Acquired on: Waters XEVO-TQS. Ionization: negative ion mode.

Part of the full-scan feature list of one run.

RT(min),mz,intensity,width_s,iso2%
0.24,190.803,5.5e7,6,-
0.24,190.867,5.1e7,8,-
0.24,190.675,5.0e7,8,-
0.24,190.931,4.9e7,10,-
0.24,190.739,4.7e7,10,-
0.24,191.123,4.5e7,14,-
0.24,190.611,4.2e7,8,-
0.24,190.547,3.6e7,6,-
0.24,190.483,3.0e7,10,-
0.27,190.995,5.0e7,6,-
0.27,191.059,5.0e7,6,-
0.27,191.187,4.9e7,8,-
0.27,191.251,4.2e7,6,-
0.27,133.041,3.9e7,6,-
0.27,132.721,3.7e7,6,-
0.27,132.977,3.5e7,8,-
0.27,132.785,3.3e7,8,-
0.27,132.913,3.1e7,8,-
0.27,133.105,2.9e7,6,-
0.27,133.169,2.8e7,6,-
0.31,132.849,2.9e7,8,-
4.66,514.851,1.3e8,8,-
4.66,514.787,1.3e8,8,-
4.66,514.723,1.3e8,8,-
4.66,514.659,1.3e8,12,-
4.66,514.595,1.3e8,12,-
4.66,514.531,1.3e8,12,-
4.66,514.467,1.3e8,12,-
4.66,514.403,1.3e8,12,-
4.66,514.915,1.3e8,8,-
4.66,514.339,1.3e8,12,-
4.66,514.275,1.3e8,12,-
4.66,514.211,1.3e8,12,-
4.66,514.147,1.3e8,12,-
4.66,514.083,1.3e8,12,-
4.66,513.955,1.3e8,12,-
4.66,513.891,1.3e8,12,-
4.66,513.827,1.3e8,12,-
4.66,513.763,1.3e8,8,-
4.66,514.019,1.3e8,12,-
4.66,515.043,1.3e8,8,-
4.66,514.979,1.3e8,8,-
4.66,515.299,1.3e8,8,-
4.66,515.107,1.3e8,8,-
4.66,513.699,1.3e8,8,-
4.66,515.171,1.3e8,8,-
4.66,515.235,1.2e8,8,-
4.66,515.363,1.2e8,8,-
4.66,515.427,1.1e8,8,-
4.66,515.555,1.0e8,8,-
4.66,515.491,1.0e8,8,-
4.66,515.684,8.1e7,8,-
4.66,513.635,8.0e7,8,-
4.66,515.619,7.6e7,8,-
4.66,515.747,7.5e7,8,-
4.66,515.811,6.8e7,8,-
4.66,515.876,5.4e7,8,-
4.66,516.068,5.1e7,8,-
4.66,515.940,4.8e7,6,-
4.66,516.196,4.7e7,8,-
4.66,516.004,4.7e7,8,-
4.66,516.324,4.2e7,8,-
4.66,516.132,4.0e7,8,-
4.66,516.388,4.0e7,8,-
4.66,516.260,4.0e7,8,-
4.66,516.452,3.2e7,8,-
4.66,516.516,2.8e7,6,-
4.66,516.580,2.8e7,8,-
4.79,512.290,4.5e7,10,-
4.79,511.970,4.5e7,12,-
4.79,511.906,4.3e7,12,-
4.79,512.418,4.1e7,12,-
4.79,512.482,4.0e7,12,-
4.79,511.842,3.8e7,12,-
4.86,512.226,5.8e7,12,-
4.86,512.162,5.3e7,12,-
4.86,512.098,5.2e7,12,-
4.86,512.034,4.6e7,12,-
4.86,512.354,4.3e7,12,-
4.86,512.546,3.5e7,12,-
4.86,511.778,3.2e7,12,-
4.86,512.610,3.0e7,12,-
4.86,512.674,3.0e7,14,-
5.10,514.915,1.3e8,6,-
5.10,514.851,1.3e8,8,-
5.10,514.787,1.3e8,10,-
5.10,514.723,1.3e8,8,-
5.10,514.659,1.3e8,8,-
5.10,514.595,1.3e8,8,-
5.10,514.531,1.3e8,8,-
5.10,514.467,1.3e8,8,-
5.10,514.403,1.3e8,8,-
5.10,514.979,1.3e8,6,-
5.10,515.491,1.3e8,10,-
5.10,515.427,1.3e8,12,-
5.10,515.299,1.3e8,10,-
5.10,515.235,1.3e8,8,-
5.10,515.171,1.3e8,8,-
5.10,515.107,1.3e8,8,-
5.10,515.043,1.3e8,12,-
5.10,513.699,1.3e8,8,-
5.10,514.275,1.3e8,8,-
5.10,514.211,1.3e8,8,-
5.10,514.147,1.3e8,8,-
5.10,514.083,1.3e8,8,-
5.10,514.339,1.3e8,8,-
5.10,514.019,1.3e8,8,-
5.10,513.955,1.3e8,8,-
5.10,513.891,1.3e8,8,-
5.10,513.827,1.3e8,10,-
5.10,513.763,1.3e8,8,-
5.10,515.363,1.3e8,6,-
5.10,513.635,8.6e7,8,-
5.10,516.388,6.7e7,12,-
5.47,498.205,2.9e7,12,-
6.08,297.802,1.0e8,8,-
6.08,297.866,9.3e7,10,-
6.08,297.930,9.2e7,8,-
6.08,296.521,7.7e7,6,-
6.08,299.211,3.3e7,8,-
6.08,298.698,3.0e7,10,-
6.12,296.649,1.3e8,10,-
6.12,296.585,1.3e8,8,-
6.12,297.610,1.3e8,8,-
6.12,297.546,1.3e8,8,-
6.12,297.482,1.3e8,10,-
6.12,297.418,1.3e8,10,-
6.12,297.354,1.3e8,10,-
6.12,297.290,1.3e8,10,-
6.12,297.226,1.3e8,10,-
6.12,297.098,1.3e8,12,-
6.12,297.034,1.3e8,12,-
6.12,296.970,1.3e8,12,-
6.12,296.906,1.3e8,12,-
6.12,296.841,1.3e8,12,-
6.12,296.777,1.3e8,10,-
6.12,296.713,1.3e8,10,-
6.12,297.162,1.3e8,10,-
6.12,297.674,1.2e8,8,-
6.12,297.738,1.1e8,8,-
6.12,298.058,9.4e7,8,-
6.12,297.994,9.4e7,8,-
6.12,298.122,8.9e7,8,-
6.12,298.186,8.6e7,8,-
6.12,298.250,7.9e7,8,-
6.12,298.314,7.8e7,8,-
6.12,298.378,7.7e7,8,-
6.12,298.442,6.3e7,8,-
6.12,298.506,5.3e7,8,-
6.12,298.634,3.6e7,8,-
6.12,299.019,3.4e7,10,-
6.12,299.147,3.3e7,8,-
6.12,298.570,3.3e7,8,-
6.12,299.275,3.2e7,8,-
6.12,298.954,3.1e7,8,-
6.12,298.826,3.0e7,8,-
6.12,298.890,3.0e7,8,-
6.12,299.339,2.9e7,8,-
6.12,298.762,2.8e7,8,-
6.32,311.312,1.3e8,22,-
6.32,311.248,1.3e8,22,-
6.32,311.184,1.3e8,22,-
6.32,311.120,1.3e8,22,-
6.32,311.056,1.3e8,22,-
6.32,310.992,1.3e8,22,-
6.32,310.928,1.3e8,22,-
6.32,310.864,1.3e8,22,-
6.32,310.800,1.3e8,22,-
6.32,310.736,1.3e8,18,-
6.32,311.376,1.3e8,22,-
6.32,311.440,1.3e8,20,-
6.32,312.273,1.3e8,10,-
6.32,312.209,1.3e8,10,-
6.32,312.145,1.3e8,10,-
6.32,312.081,1.3e8,10,-
6.32,312.017,1.3e8,10,-
6.32,311.953,1.3e8,10,-
6.32,311.889,1.3e8,10,-
6.32,310.672,1.3e8,18,-
6.32,311.825,1.3e8,10,-
6.32,311.697,1.3e8,12,-
6.32,311.568,1.3e8,14,-
6.32,311.504,1.3e8,18,-
6.32,311.761,1.3e8,10,-
6.32,310.608,1.3e8,14,-
6.32,312.337,1.3e8,10,-
6.32,311.632,1.3e8,14,-
6.32,312.401,1.3e8,10,-
6.32,312.465,1.3e8,10,-
6.32,312.529,1.1e8,10,-
6.32,310.544,9.3e7,12,-
6.32,312.593,9.2e7,10,-
6.32,313.041,7.7e7,10,-
6.32,312.657,7.6e7,10,-
6.32,312.913,7.1e7,10,-
6.32,312.721,7.1e7,10,-
6.32,313.105,7.1e7,10,-
6.32,313.169,7.0e7,10,-
6.32,313.233,7.0e7,10,-
6.32,313.297,6.7e7,10,-
